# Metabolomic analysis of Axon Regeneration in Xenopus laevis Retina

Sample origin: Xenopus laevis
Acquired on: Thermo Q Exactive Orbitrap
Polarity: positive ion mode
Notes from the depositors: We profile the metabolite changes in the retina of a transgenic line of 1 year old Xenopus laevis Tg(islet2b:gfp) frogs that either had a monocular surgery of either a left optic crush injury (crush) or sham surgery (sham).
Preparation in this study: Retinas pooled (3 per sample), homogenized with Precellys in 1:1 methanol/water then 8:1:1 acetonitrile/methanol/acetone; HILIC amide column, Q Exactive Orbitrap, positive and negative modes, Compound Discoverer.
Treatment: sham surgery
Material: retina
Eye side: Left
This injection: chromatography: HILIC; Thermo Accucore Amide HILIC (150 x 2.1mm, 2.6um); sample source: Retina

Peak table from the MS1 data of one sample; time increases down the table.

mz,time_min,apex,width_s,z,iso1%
114.1277,1.44,3.2e5,5,-,-
121.9743,1.44,3.2e5,4,-,-
495.0888,1.44,3.1e5,12,-,-
299.1202,1.44,3.1e5,4,-,-
121.0162,1.44,3.0e5,6,-,-
527.4333,1.44,3.0e5,4,-,-
608.3831,1.44,3.0e5,4,-,-
525.2868,1.44,3.0e5,3,-,-
709.4900,1.44,3.0e5,4,-,-
700.4183,1.44,2.8e5,5,1,70
445.3338,1.44,2.8e5,3,-,-
410.3463,1.44,2.8e5,6,-,-
328.3198,1.44,2.5e5,8,-,-
75.1003,1.44,2.5e5,5,-,-
517.3693,1.44,2.4e5,6,-,-
396.3307,1.44,2.3e5,3,-,-
391.1922,1.44,2.2e5,5,-,-
299.1997,1.44,2.1e5,9,-,-
674.5022,1.44,2.0e5,5,-,-
496.4190,1.44,1.9e5,6,-,-
504.3357,1.44,1.9e5,5,-,-
698.5330,1.44,1.9e5,6,-,-
702.5334,1.44,1.9e5,4,-,-
326.2526,1.44,1.8e5,7,-,-
787.4771,1.44,1.7e5,4,-,-
472.3616,1.44,1.7e5,6,-,-
874.5254,1.44,1.6e5,5,-,-
97.0763,1.44,1.5e5,9,-,-
652.4091,1.44,1.5e5,12,-,-
830.4991,1.44,1.5e5,5,-,-
469.3913,1.44,1.5e5,3,-,-
113.1073,1.53,1.3e6,4,1,7
261.1300,1.53,1.3e6,4,1,7
167.1538,1.53,1.2e6,4,-,-
300.3250,1.53,1.2e6,4,1,21
133.0757,1.53,1.1e6,4,-,-
180.0584,1.53,9.6e5,4,-,-
198.0971,1.53,8.2e5,4,-,-
349.1820,1.53,8.1e5,4,-,-
217.1040,1.53,7.0e5,4,-,-
488.3565,1.53,6.4e5,4,-,-
346.3092,1.53,5.8e5,4,-,-
284.2057,1.53,5.7e5,4,-,-
365.1560,1.53,5.1e5,4,-,-
321.1299,1.53,4.5e5,4,-,-
430.2422,1.53,4.5e5,4,-,-
460.2676,1.53,4.4e5,4,1,40
123.0552,1.53,4.4e5,4,-,-
125.1072,1.53,4.2e5,4,-,-
345.2300,1.53,4.2e5,4,-,-
228.2679,1.53,4.0e5,4,-,-
393.2846,1.53,3.9e5,4,-,-
277.1039,1.53,3.8e5,4,-,-
118.0862,1.53,3.8e5,4,-,-
208.1173,1.53,3.7e5,4,-,-
318.2780,1.53,3.5e5,4,-,-
621.4380,1.53,3.5e5,4,-,-
195.1222,1.53,3.5e5,4,-,-
239.1481,1.53,3.1e5,4,-,-
453.2079,1.53,3.1e5,4,-,-
429.3714,1.53,3.1e5,4,-,-
326.3769,1.53,3.1e5,4,-,-
537.3380,1.53,2.9e5,4,-,-
361.3644,1.53,2.8e5,4,-,-
493.3118,1.53,2.8e5,4,-,-
432.2368,1.53,2.7e5,4,-,-
482.4034,1.53,2.7e5,4,-,-
752.5130,1.53,2.5e5,4,-,-
348.3249,1.53,2.5e5,4,-,-
285.2891,1.53,2.4e5,4,-,-
372.2579,1.53,2.3e5,8,-,-
641.3639,1.53,2.3e5,4,-,-
449.2856,1.53,2.3e5,4,-,-
312.2886,1.53,2.3e5,4,-,-
240.1797,1.53,2.2e5,6,-,-
597.3378,1.53,2.1e5,4,-,-
257.1779,1.53,2.1e5,4,-,-
498.3983,1.53,2.0e5,4,-,-
543.2468,1.53,1.9e5,4,-,-
366.2908,1.53,1.9e5,4,-,-
556.4399,1.53,1.9e5,4,-,-
509.2859,1.53,1.8e5,4,-,-
320.2936,1.53,1.8e5,5,-,-
398.2399,1.53,1.8e5,4,-,-
271.2735,1.53,1.8e5,4,-,-
571.2988,1.53,1.7e5,4,-,-
111.0917,1.53,1.7e5,4,-,-
132.0029,1.53,1.7e5,4,-,-
483.2467,1.53,1.6e5,4,-,-
118.1226,1.53,1.6e5,4,-,-
283.1741,1.53,1.6e5,8,-,-
299.3047,1.53,1.6e5,4,-,-
468.3880,1.53,1.5e5,4,-,-
116.1070,1.53,1.5e5,4,-,-
319.2945,1.53,1.3e5,5,-,-
153.1382,1.53,1.3e5,4,-,-
796.5388,1.53,1.3e5,5,-,-
306.3054,1.53,1.2e5,4,-,-
685.3894,1.53,1.2e5,4,-,-
318.2911,1.62,1.3e6,4,-,-
610.3697,1.62,1.3e6,4,1,29
263.0880,1.62,1.3e6,4,1,16
532.3826,1.62,1.2e6,4,-,-
133.0758,1.62,1.2e6,4,-,-
198.0971,1.62,1.2e6,4,-,-
233.2005,1.62,1.2e6,4,1,15
365.1561,1.62,1.1e6,4,-,-
180.0585,1.62,1.1e6,4,-,-
566.3436,1.62,1.1e6,4,-,-
393.2081,1.62,1.1e6,4,1,14
488.3566,1.62,1.0e6,4,1,24
522.3176,1.62,9.8e5,4,1,28
277.1040,1.62,9.8e5,4,-,-
321.1299,1.62,9.7e5,4,-,-
493.3120,1.62,8.6e5,4,1,29
346.3092,1.62,8.6e5,4,1,25
393.2846,1.62,8.3e5,4,-,-
553.3119,1.62,8.2e5,4,-,-
409.1822,1.62,8.1e5,4,-,-
597.3381,1.62,7.9e5,4,1,34
125.1072,1.62,7.9e5,4,-,-
87.0920,1.62,7.8e5,5,-,-
228.2680,1.62,7.8e5,4,-,-
118.0862,1.62,7.7e5,4,-,-
664.4609,1.62,7.5e5,4,1,35
453.2081,1.62,7.1e5,4,-,-
587.2729,1.62,7.0e5,4,-,-
324.1500,1.62,7.0e5,4,-,-
212.1486,1.62,6.9e5,4,-,-
326.3770,1.62,6.7e5,4,-,-
641.3642,1.62,6.5e5,4,-,-
444.3304,1.62,6.3e5,4,-,-
483.2467,1.62,6.3e5,4,-,-
277.1131,1.62,6.0e5,4,-,-
437.2343,1.62,6.0e5,4,1,23
631.2987,1.62,5.8e5,4,1,46
460.2676,1.62,5.8e5,4,1,27
328.2319,1.62,5.7e5,4,-,-
121.0162,1.62,5.6e5,4,-,-
337.1452,1.62,5.5e5,4,-,-
318.2781,1.62,5.5e5,4,1,23
296.2938,1.62,5.4e5,4,-,-
440.4084,1.62,5.4e5,4,1,41
478.2915,1.62,5.3e5,4,1,26
527.2730,1.62,5.3e5,4,-,-
543.2467,1.62,5.2e5,4,-,-
95.0606,1.62,5.1e5,5,-,-
314.3043,1.62,5.1e5,4,-,-
273.1662,1.62,5.1e5,4,-,-
675.3249,1.62,5.0e5,4,-,-
312.2887,1.62,5.0e5,4,-,-
270.2783,1.62,5.0e5,4,-,-
509.2859,1.62,4.9e5,4,-,-
432.2365,1.62,4.8e5,4,-,-
195.1222,1.62,4.8e5,4,-,-
708.4869,1.62,4.7e5,4,1,40
449.2860,1.62,4.7e5,4,-,-
123.0552,1.62,4.6e5,4,-,-
139.1226,1.62,4.6e5,4,-,-
481.2603,1.62,4.5e5,4,-,-
497.2341,1.62,4.2e5,4,-,-
141.1382,1.62,4.2e5,4,-,-
354.1474,1.62,4.2e5,4,-,-
621.4382,1.62,4.1e5,4,-,-
581.3640,1.62,4.1e5,4,-,-
271.2735,1.62,4.0e5,4,-,-
313.3202,1.62,4.0e5,4,-,-
348.3250,1.62,3.9e5,4,-,-
421.3159,1.62,3.9e5,4,1,41
320.2882,1.62,3.8e5,4,-,-
342.1008,1.62,3.8e5,4,-,-
615.3252,1.62,3.8e5,4,-,-
239.1481,1.62,3.7e5,4,-,-
719.3518,1.62,3.6e5,4,-,-
208.1174,1.62,3.5e5,4,-,-
685.3904,1.62,3.5e5,4,-,-
233.0779,1.62,3.4e5,4,-,-
589.2698,1.62,3.4e5,6,-,-
398.2400,1.62,3.4e5,4,-,-
242.2834,1.62,3.4e5,4,-,-
571.2990,1.62,3.4e5,4,-,-
132.1016,1.62,3.4e5,4,-,-
537.3378,1.62,3.4e5,4,-,-
153.1382,1.62,3.3e5,4,-,-
729.4166,1.62,3.3e5,4,-,-
116.1070,1.62,3.1e5,4,-,-
144.9818,1.62,3.1e5,4,-,-
118.1226,1.62,3.1e5,4,-,-
366.2909,1.62,3.1e5,4,-,-
483.1639,1.62,3.1e5,4,-,-
526.4297,1.62,3.0e5,4,-,-
285.2892,1.62,3.0e5,4,-,-
499.2209,1.62,2.9e5,5,-,-
132.0030,1.62,2.9e5,4,-,-
368.4238,1.62,2.9e5,4,-,-
119.1178,1.62,2.8e5,4,-,-
123.0790,1.62,2.8e5,4,-,-
570.4556,1.62,2.8e5,4,-,-
352.1813,1.62,2.7e5,4,-,-
100.1123,1.62,2.7e5,4,-,-
81.0451,1.62,2.7e5,4,-,-
625.3901,1.62,2.7e5,4,-,-
196.2054,1.62,2.7e5,5,-,-
146.0185,1.62,2.7e5,4,-,-
71.0820,1.62,2.7e5,4,-,-
439.2207,1.62,2.6e5,4,-,-
763.3772,1.62,2.6e5,6,-,-
338.2596,1.62,2.6e5,4,-,-
342.3356,1.62,2.6e5,4,-,-
387.0859,1.62,2.5e5,4,-,-
512.4139,1.62,2.5e5,4,-,-
677.3228,1.62,2.5e5,5,-,-
485.2437,1.62,2.4e5,4,-,-
331.2079,1.62,2.4e5,4,-,-
443.3328,1.62,2.4e5,4,-,-
608.3828,1.62,2.3e5,4,-,-
302.2833,1.62,2.3e5,5,-,-
81.9882,1.62,2.3e5,7,-,-
400.3044,1.62,2.3e5,4,-,-
251.1845,1.62,2.3e5,4,-,-
541.2603,1.62,2.3e5,4,-,-
465.2598,1.62,2.2e5,5,-,-
258.2783,1.62,2.2e5,5,-,-
268.2109,1.62,2.2e5,4,-,-
468.3880,1.62,2.2e5,4,-,-
405.2596,1.62,2.1e5,6,-,-
659.3507,1.62,2.1e5,5,-,-
659.5809,1.62,2.0e5,4,-,-
453.1658,1.62,2.0e5,5,-,-
743.4511,1.62,2.0e5,4,-,-
525.2863,1.62,2.0e5,5,-,-
270.3146,1.62,2.0e5,4,-,-
312.3615,1.62,2.0e5,5,-,-
228.1013,1.62,1.9e5,5,-,-
394.3513,1.62,1.9e5,4,-,-
449.3470,1.62,1.9e5,4,-,-
301.2152,1.62,1.9e5,4,-,-
703.3769,1.62,1.9e5,5,-,-
424.3617,1.62,1.9e5,4,-,-
173.0780,1.62,1.8e5,4,-,-
830.4994,1.62,1.8e5,4,-,-
374.3406,1.62,1.8e5,5,-,-
495.0891,1.62,1.8e5,5,-,-
487.3587,1.62,1.8e5,5,-,-
75.1003,1.62,1.8e5,4,-,-
308.2421,1.62,1.8e5,5,-,-
438.3774,1.62,1.8e5,4,-,-
330.3143,1.62,1.8e5,4,-,-
195.1487,1.62,1.8e5,4,-,-
115.1230,1.62,1.7e5,5,-,-
155.1441,1.62,1.7e5,5,-,-
160.1328,1.62,1.7e5,7,-,-
569.3438,1.62,1.6e5,4,-,-
173.1069,1.62,1.6e5,4,-,-
272.2939,1.62,1.6e5,4,-,-
97.0762,1.62,1.6e5,5,-,-
242.2470,1.62,1.5e5,4,-,-
547.3590,1.62,1.5e5,5,-,-
652.4090,1.62,1.4e5,7,-,-
789.3430,1.62,1.4e5,6,-,-
127.1228,1.62,1.2e5,4,-,-
753.5164,1.62,1.2e5,4,-,-
708.4870,1.72,1.2e6,10,-,-
328.2318,1.72,1.1e6,10,1,12
284.2058,1.72,1.1e6,10,1,15
284.3215,1.72,9.1e5,9,-,-
208.1173,1.72,8.7e5,10,-,-
123.0552,1.72,8.6e5,7,-,-
460.2676,1.72,8.5e5,10,1,23
196.2054,1.72,8.5e5,8,-,-
240.1798,1.72,7.0e5,10,-,-
301.2040,1.72,6.9e5,10,-,-
342.1007,1.72,6.7e5,10,-,-
430.2422,1.72,6.2e5,10,-,-
483.1639,1.72,5.9e5,10,1,40
328.1376,1.72,5.3e5,10,-,-
251.1845,1.72,4.7e5,10,-,-
700.4185,1.72,4.6e5,10,-,-
127.1228,1.72,4.6e5,4,-,-
372.2579,1.72,4.4e5,10,-,-
565.3605,1.72,4.0e5,12,-,-
173.0780,1.72,4.0e5,6,-,-
614.4816,1.72,3.7e5,9,-,-
283.1742,1.72,3.7e5,10,-,-
429.3714,1.72,3.6e5,6,-,-
556.4400,1.72,3.4e5,10,-,-
472.3617,1.72,3.3e5,10,-,-
449.3470,1.72,3.3e5,9,-,-
416.2840,1.72,3.1e5,10,-,-
600.4660,1.72,3.0e5,5,-,-
484.3827,1.72,2.8e5,4,-,-
652.4094,1.72,2.8e5,4,-,-
440.3566,1.72,2.8e5,4,-,-
206.1017,1.72,2.6e5,8,-,-
277.0768,1.72,2.5e5,6,-,-
789.3238,1.72,2.3e5,9,-,-
197.1279,1.72,2.3e5,8,-,-
156.0417,1.72,2.3e5,13,-,-
560.3258,1.72,2.2e5,6,-,-
622.4406,1.72,2.1e5,7,-,-
305.2213,1.72,2.0e5,5,-,-
468.4395,1.72,2.0e5,6,-,-
787.4768,1.72,2.0e5,6,-,-
506.3228,1.72,1.9e5,6,-,-
314.3237,1.72,1.9e5,6,-,-
210.1330,1.72,1.8e5,13,-,-
386.2370,1.72,1.8e5,4,-,-
534.3886,1.72,1.8e5,4,-,-
474.2899,1.72,1.8e5,7,-,-
460.2527,1.72,1.8e5,12,-,-
744.4445,1.72,1.7e5,6,-,-
224.1849,1.72,1.7e5,7,-,-
358.2576,1.72,1.7e5,6,-,-
473.2631,1.72,1.6e5,10,-,-
334.1581,1.72,1.6e5,15,-,-
166.0858,1.72,1.6e5,8,-,-
462.2965,1.72,1.6e5,8,-,-
155.1539,1.72,1.5e5,6,-,-
441.4116,1.72,1.5e5,10,-,-
479.3576,1.72,1.4e5,15,-,-
281.0993,1.72,1.4e5,13,-,-
528.4092,1.72,1.4e5,8,-,-
250.2005,1.72,1.4e5,6,-,-
87.7029,1.72,1.3e5,9,-,-
797.5415,1.72,1.3e5,4,-,-
474.2678,1.72,1.3e5,6,-,-
401.2861,1.72,1.3e5,7,-,-
536.3631,1.72,1.3e5,10,-,-
245.1277,1.72,1.2e5,8,-,-
503.3536,1.72,1.2e5,10,-,-
314.2161,1.72,1.2e5,12,-,-
220.0896,1.76,4.8e5,10,-,-
190.0857,1.76,3.5e5,10,-,-
416.2266,1.76,2.8e5,9,-,-
296.2423,1.76,2.1e5,8,-,-
301.2152,1.76,1.4e5,6,-,-
578.4146,1.76,1.3e5,9,-,-
321.2970,1.76,1.3e5,10,-,-
483.4069,1.76,1.3e5,18,-,-
546.3983,1.76,1.2e5,8,-,-
533.3429,1.76,1.2e5,9,-,-
195.1222,1.77,8.4e5,10,-,-
215.1248,1.77,3.5e5,10,-,-
148.0964,1.77,3.2e5,10,-,-
252.1434,1.77,2.2e5,8,-,-
159.1123,1.77,1.9e5,8,-,-
280.1899,1.77,1.4e5,8,-,-
430.3746,1.77,1.3e5,13,-,-
366.3204,1.77,1.3e5,7,-,-
222.1693,1.77,1.2e5,12,-,-
139.1226,1.81,1.3e6,10,-,-
69.0453,1.81,1.3e6,4,-,-
132.0029,1.81,1.3e6,6,-,-
564.3571,1.81,1.3e6,12,-,-
123.0790,1.81,1.3e6,4,-,-
571.2990,1.81,1.3e6,4,1,23
368.4239,1.81,1.3e6,4,1,32
153.1382,1.81,1.3e6,4,-,-
285.3271,1.81,1.2e6,4,-,-
144.9818,1.81,1.2e6,6,-,-
763.3774,1.81,1.2e6,5,-,-
81.9882,1.81,1.2e6,5,-,-
371.0911,1.81,1.2e6,4,1,21
366.2909,1.81,1.2e6,4,1,20
271.2735,1.81,1.2e6,4,-,-
615.3251,1.81,1.2e6,4,1,23
111.0917,1.81,1.1e6,6,-,-
331.2079,1.81,1.1e6,4,-,-
330.3144,1.81,1.1e6,4,-,-
203.1749,1.81,1.1e6,4,-,-
91.0544,1.81,1.1e6,4,-,-
729.4164,1.81,1.1e6,4,-,-
405.2598,1.81,1.1e6,4,-,-
742.4479,1.81,1.1e6,4,1,37
421.3159,1.81,1.1e6,10,1,14
342.3356,1.81,1.0e6,4,-,-
625.3902,1.81,1.0e6,4,1,24
272.2939,1.81,1.0e6,4,-,-
239.1481,1.81,1.0e6,10,-,-
338.2598,1.81,1.0e6,5,1,27
465.2600,1.81,9.8e5,4,-,-
228.1012,1.81,9.8e5,4,-,-
499.2209,1.81,9.7e5,4,-,-
398.2401,1.81,9.6e5,4,-,-
374.3404,1.81,9.6e5,4,-,-
312.3615,1.81,9.6e5,4,-,-
280.2991,1.81,9.2e5,5,-,-
302.2833,1.81,9.2e5,4,-,-
299.3049,1.81,9.2e5,5,-,-
268.2109,1.81,8.9e5,6,-,-
270.3146,1.81,8.9e5,4,-,-
254.2834,1.81,8.7e5,4,-,-
585.2864,1.81,8.6e5,4,-,-
308.2422,1.81,8.4e5,4,-,-
659.3508,1.81,8.3e5,4,-,-
439.2208,1.81,8.3e5,4,-,-
440.4084,1.81,8.2e5,9,-,-
172.1691,1.81,8.2e5,5,-,-
94.0654,1.81,8.2e5,5,-,-
669.4162,1.81,8.1e5,4,-,-
